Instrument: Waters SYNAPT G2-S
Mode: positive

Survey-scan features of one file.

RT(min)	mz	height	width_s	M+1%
13.66	462.185	7.4e2	6	-
13.66	647.300	4.6e2	15	-
13.67	275.090	4.1e2	7	-
13.67	556.238	6.0e2	3	-
13.67	346.128	5.9e2	3	-
13.67	515.532	5.5e2	4	-
13.67	772.349	5.4e2	10	-
13.67	268.259	4.8e2	13	-
13.68	759.215	6.5e2	4	-
13.68	588.199	6.4e2	6	-
13.68	659.235	5.6e2	13	-
13.68	493.228	5.2e2	3	-
13.68	430.146	4.7e2	3	-
13.68	682.341	4.7e2	4	-
13.70	391.148	4.0e2	8	-
13.71	785.336	5.6e2	4	-
13.71	761.208	5.5e2	7	-
13.71	537.260	4.2e2	7	-
13.72	194.115	7.4e2	3	-
13.72	746.345	4.9e2	8	-
13.72	701.301	4.2e2	4	-
13.72	242.280	4.9e2	7	-
13.72	374.336	4.6e2	2	-
13.72	214.249	8.3e2	1	-
13.72	466.227	7.0e2	2	-
13.72	681.846	5.3e2	2	-
13.73	324.147	5.5e2	10	-
13.73	785.330	6.0e2	19	-
13.73	702.296	4.1e2	1	-
13.73	324.151	4.0e2	4	-
13.74	759.214	6.2e2	2	-
13.74	409.174	5.4e2	10	-
13.74	648.291	4.2e2	2	-
13.74	715.303	4.0e2	9	-
13.74	834.224	5.7e2	9	-
13.75	692.319	4.1e2	2	-
13.76	595.252	4.3e2	5	-
13.76	670.261	7.2e2	8	-
13.76	375.092	4.8e2	12	-
13.76	320.111	4.3e2	13	-
13.76	515.528	6.3e2	14	-
13.76	741.298	5.2e2	6	-
13.76	631.277	5.0e2	2	-
13.76	351.150	4.5e2	7	-
13.77	309.003	4.7e2	8	-
13.77	391.143	4.5e2	3	-
13.77	675.307	4.4e2	7	-
13.77	240.229	7.5e2	27	-
13.77	599.226	4.1e2	11	-
13.78	833.227	7.8e2	5	-
13.78	391.147	5.4e2	9	-
13.78	573.229	4.1e2	7	-
13.78	422.187	6.0e2	19	-
13.78	714.305	5.0e2	3	-
13.78	648.279	4.5e2	8	-
13.79	816.372	4.3e2	3	-
13.79	674.306	7.7e2	5	-
13.79	758.320	5.4e2	3	-
13.80	533.222	4.7e2	4	-
13.80	329.101	5.8e2	3	-
13.80	702.304	5.4e2	2	-
13.80	416.149	5.2e2	8	-
13.80	489.196	3.9e2	2	-
13.80	170.975	7.7e2	2	-
13.80	505.226	5.1e2	2	-
13.81	760.212	7.1e2	3	-
13.81	346.305	6.5e2	5	-
13.81	564.261	6.2e2	3	-
13.81	319.126	4.4e2	8	-
13.81	446.134	4.4e2	2	-
13.81	556.233	5.7e2	3	-
13.81	240.226	4.9e2	3	-
13.82	374.336	5.0e2	19	-
13.82	432.177	4.2e2	1	-
13.82	741.293	4.3e2	3	-
13.82	630.273	5.7e2	5	-
13.82	324.144	5.2e2	7	-
13.82	524.219	4.5e2	18	-
13.83	785.337	4.6e2	3	-
13.83	668.336	4.5e2	2	-
13.83	537.258	6.8e2	3	-
13.83	616.252	4.9e2	15	-
13.84	588.200	7.7e2	6	-
13.84	717.359	4.0e2	5	-
13.85	228.085	4.5e2	5	-
13.85	493.222	5.1e2	5	-
13.85	446.121	4.4e2	3	-
13.87	329.103	5.3e2	8	-
13.87	462.199	4.5e2	6	-
13.87	296.289	4.5e2	3	-
13.88	487.499	5.0e2	8	-
13.88	557.219	4.5e2	29	-
13.88	599.779	4.5e2	1	-
13.88	684.200	6.1e2	3	-
13.88	767.099	4.2e2	5	-
13.89	240.229	7.4e2	13	-
13.89	759.215	6.9e2	3	-
13.89	659.230	6.1e2	3	-
13.89	515.208	4.2e2	19	-
13.92	258.276	4.4e2	10	-
